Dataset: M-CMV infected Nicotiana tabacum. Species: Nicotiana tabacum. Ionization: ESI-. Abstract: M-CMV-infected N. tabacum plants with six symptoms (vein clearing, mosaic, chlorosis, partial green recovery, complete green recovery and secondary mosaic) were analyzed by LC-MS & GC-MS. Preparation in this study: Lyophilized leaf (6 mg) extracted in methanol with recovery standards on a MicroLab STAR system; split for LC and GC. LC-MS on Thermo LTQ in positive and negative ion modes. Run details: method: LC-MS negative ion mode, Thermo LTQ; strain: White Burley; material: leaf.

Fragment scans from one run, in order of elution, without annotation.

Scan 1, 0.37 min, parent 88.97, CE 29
58.92,0.1
88.75,100.0

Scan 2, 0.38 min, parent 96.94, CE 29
52.72,3.6
96.73,100.0

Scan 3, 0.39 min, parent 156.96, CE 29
110.89,0.6
111.91,0.6
112.99,4.3
128.85,0.6
137.98,1.1
138.94,3.7
156.95,100.0

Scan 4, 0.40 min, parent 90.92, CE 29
88.99,1.9
90.74,100.0

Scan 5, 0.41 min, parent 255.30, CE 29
84.85,6.7
108.71,2.3
153.11,2.0
154.79,1.4
166.01,2.8
167.07,8.2
182.13,3.3
192.18,1.6
193.05,4.4
196.70,2.9
197.32,2.2
199.05,1.8
208.54,4.1
210.21,2.9
210.88,15.0
211.99,7.7
223.31,4.1
226.75,5.6
228.71,7.7
231.14,1.4
232.98,5.1
236.01,2.3
237.18,16.0
239.05,2.9
241.97,2.5
242.86,2.0
255.37,100.0

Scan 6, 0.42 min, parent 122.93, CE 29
58.96,2.8
102.46,3.5
103.90,3.5
105.32,5.2
122.88,100.0

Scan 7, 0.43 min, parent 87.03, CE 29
85.82,9.9
86.74,100.0

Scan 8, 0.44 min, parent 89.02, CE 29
88.77,100.0

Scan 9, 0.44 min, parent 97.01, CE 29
52.69,3.5
96.70,100.0

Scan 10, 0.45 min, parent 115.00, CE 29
58.90,0.4
69.88,0.2
71.91,0.4
86.89,0.5
97.93,0.5
114.81,100.0

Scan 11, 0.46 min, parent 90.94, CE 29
89.05,1.4
90.75,100.0

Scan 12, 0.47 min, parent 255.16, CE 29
97.16,2.7
128.91,4.5
170.90,3.0
182.87,3.3
192.30,2.6
193.33,3.1
207.91,2.4
210.09,4.0
210.86,9.0
226.86,9.6
232.14,5.1
236.75,33.3
237.38,14.8
238.33,1.4
242.42,9.6
245.54,6.4
255.22,100.0

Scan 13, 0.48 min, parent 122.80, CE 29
59.87,3.8
78.02,4.4
78.68,4.8
90.96,2.9
93.72,8.8
94.88,1.6
102.94,3.1
103.99,10.0
105.12,9.7
122.91,100.0

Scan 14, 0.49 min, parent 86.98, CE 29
85.82,12.7
86.75,100.0

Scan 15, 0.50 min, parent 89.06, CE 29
88.76,100.0

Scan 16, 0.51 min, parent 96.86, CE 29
52.53,3.5
96.72,100.0

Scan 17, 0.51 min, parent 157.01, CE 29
110.87,1.3
111.89,0.5
112.84,5.4
113.92,0.7
128.88,0.6
138.35,1.4
139.00,2.8
156.99,100.0

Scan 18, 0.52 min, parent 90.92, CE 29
71.94,0.1
88.90,1.5
90.84,100.0

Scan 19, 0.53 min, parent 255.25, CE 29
115.89,3.4
148.11,5.3
152.21,2.6
166.97,6.9
168.83,2.0
187.08,1.7
191.89,3.6
195.25,15.5
198.39,4.0
201.37,2.9
211.48,16.4
212.20,3.2
223.02,5.9
224.09,5.6
225.15,2.9
225.96,4.8
228.11,3.9
237.05,56.2
237.68,1.7
238.30,13.3
241.00,5.5
242.94,6.0
255.34,100.0

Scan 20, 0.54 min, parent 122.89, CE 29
58.80,3.4
77.78,9.9
78.93,5.8
92.92,5.3
93.86,8.4
94.78,4.1
96.02,1.2
104.25,8.4
104.86,7.1
105.67,8.6
120.04,1.1
122.89,100.0

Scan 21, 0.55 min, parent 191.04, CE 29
110.70,100.0
172.78,36.5

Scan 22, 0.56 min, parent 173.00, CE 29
84.72,2.2
110.80,52.2
128.88,100.0

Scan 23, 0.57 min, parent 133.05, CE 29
86.98,0.4
114.96,13.5
132.81,100.0

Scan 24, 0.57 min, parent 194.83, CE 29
96.72,100.0
132.74,88.8

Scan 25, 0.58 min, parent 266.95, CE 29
132.79,100.0

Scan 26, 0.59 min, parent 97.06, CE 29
78.98,100.0

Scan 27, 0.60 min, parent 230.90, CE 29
96.72,100.0
132.93,20.9

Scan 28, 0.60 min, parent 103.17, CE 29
58.86,5.8
88.80,4.6
89.43,1.0
102.84,100.0

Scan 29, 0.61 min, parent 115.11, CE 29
71.03,100.0

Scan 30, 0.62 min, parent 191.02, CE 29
58.83,2.4
70.80,3.2
84.83,46.7
86.82,10.0
92.80,28.8
98.87,2.5
108.89,11.7
110.89,100.0
126.87,57.7
128.26,4.2
128.97,31.3
144.92,6.1
146.93,60.8
147.92,14.6
148.86,60.6
149.84,10.8
152.65,3.7
154.78,7.9
170.99,14.8
172.85,88.4
174.02,3.7
191.01,46.8

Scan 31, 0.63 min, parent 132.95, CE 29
87.97,1.0
114.74,22.6
132.72,100.0

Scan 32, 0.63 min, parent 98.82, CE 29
54.73,1.8
98.72,100.0

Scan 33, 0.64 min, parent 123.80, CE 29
61.68,100.0
79.61,67.4
123.71,76.3

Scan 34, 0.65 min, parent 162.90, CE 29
61.78,67.2
117.64,100.0
118.74,5.0
162.70,68.3

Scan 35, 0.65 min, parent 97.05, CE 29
52.72,2.4
96.73,100.0

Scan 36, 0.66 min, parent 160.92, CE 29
116.78,100.0

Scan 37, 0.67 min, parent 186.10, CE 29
88.89,4.6
89.86,7.0
90.80,17.7
91.86,26.7
92.80,23.4
93.90,3.9
103.88,4.1
109.65,3.4
110.69,5.4
111.77,3.7
115.83,17.1
116.93,14.0
121.98,11.0
122.97,13.1
123.91,56.8
125.01,8.0
134.92,10.6
135.90,8.1
146.11,11.7
147.00,46.1
147.97,44.0
149.06,16.2
153.89,5.8
154.85,8.0
155.92,5.2
165.97,27.1
166.96,100.0
167.97,54.7

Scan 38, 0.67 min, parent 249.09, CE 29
112.84,6.2
121.01,8.0
137.04,12.0
144.76,17.8
146.07,8.6
146.96,18.7
149.74,6.5
150.90,7.4
162.76,7.1
163.93,6.0
172.97,19.6
176.85,3.8
179.90,13.3
184.20,13.0
184.92,3.5
186.05,23.0
186.85,18.2
189.14,6.1
191.91,2.9
204.51,25.4
205.19,2.7
210.68,41.3
212.65,28.3
215.83,100.0
219.93,20.1
231.02,20.8
231.97,6.4
249.13,3.5

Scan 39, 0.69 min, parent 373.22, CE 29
116.88,2.3
123.93,6.4
166.92,4.3
167.97,2.4
183.92,3.0
184.95,31.6
185.98,100.0
187.01,3.3
279.09,2.6
283.12,4.2
310.98,8.6

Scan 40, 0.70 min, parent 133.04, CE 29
114.97,21.0
132.85,100.0

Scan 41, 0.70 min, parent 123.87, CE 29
61.85,100.0
79.66,75.7
104.85,3.5
123.92,32.5

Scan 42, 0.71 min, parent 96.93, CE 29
52.67,1.6
96.72,100.0

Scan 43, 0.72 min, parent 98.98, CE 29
54.78,2.7
98.75,100.0

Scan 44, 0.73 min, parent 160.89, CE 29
116.76,100.0

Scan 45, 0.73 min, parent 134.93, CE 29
74.70,5.5
88.72,8.8
90.76,100.0
115.79,9.1
116.78,16.9
134.71,96.6

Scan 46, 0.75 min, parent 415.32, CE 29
124.88,12.3
130.86,6.8
142.88,30.4
148.84,4.7
160.86,36.8
178.87,100.0
179.88,4.2
185.01,6.9
220.97,18.0
235.06,93.8
236.07,5.5
253.12,77.9
254.21,6.3
262.94,19.4
280.79,6.3
287.07,31.5
305.03,43.9
306.10,4.0
323.16,19.9
340.96,4.0
353.04,2.4
397.23,27.8
398.22,2.5

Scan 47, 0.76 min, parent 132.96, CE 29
86.87,0.9
88.89,0.8
114.96,30.8
132.87,100.0

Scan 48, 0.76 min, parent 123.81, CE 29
61.72,100.0
79.18,18.6
79.86,52.6
123.78,40.8

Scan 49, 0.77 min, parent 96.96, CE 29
52.83,2.1
96.68,100.0

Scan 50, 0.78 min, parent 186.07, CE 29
89.85,5.7
90.81,17.0
91.81,24.2
92.93,17.6
93.82,4.2
100.75,3.8
115.89,11.8
116.90,10.7
120.78,3.7
121.86,11.6
122.87,16.3
123.94,33.8
124.96,17.0
126.89,4.2
133.90,4.3
134.91,9.4
135.88,5.6
140.92,10.3
145.98,9.8
146.89,35.8
147.86,39.2
148.98,10.8
153.95,3.7
154.99,6.8
166.01,38.4
166.84,80.9
167.93,100.0
168.95,15.5

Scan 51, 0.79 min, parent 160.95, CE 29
116.71,100.0
160.81,3.3
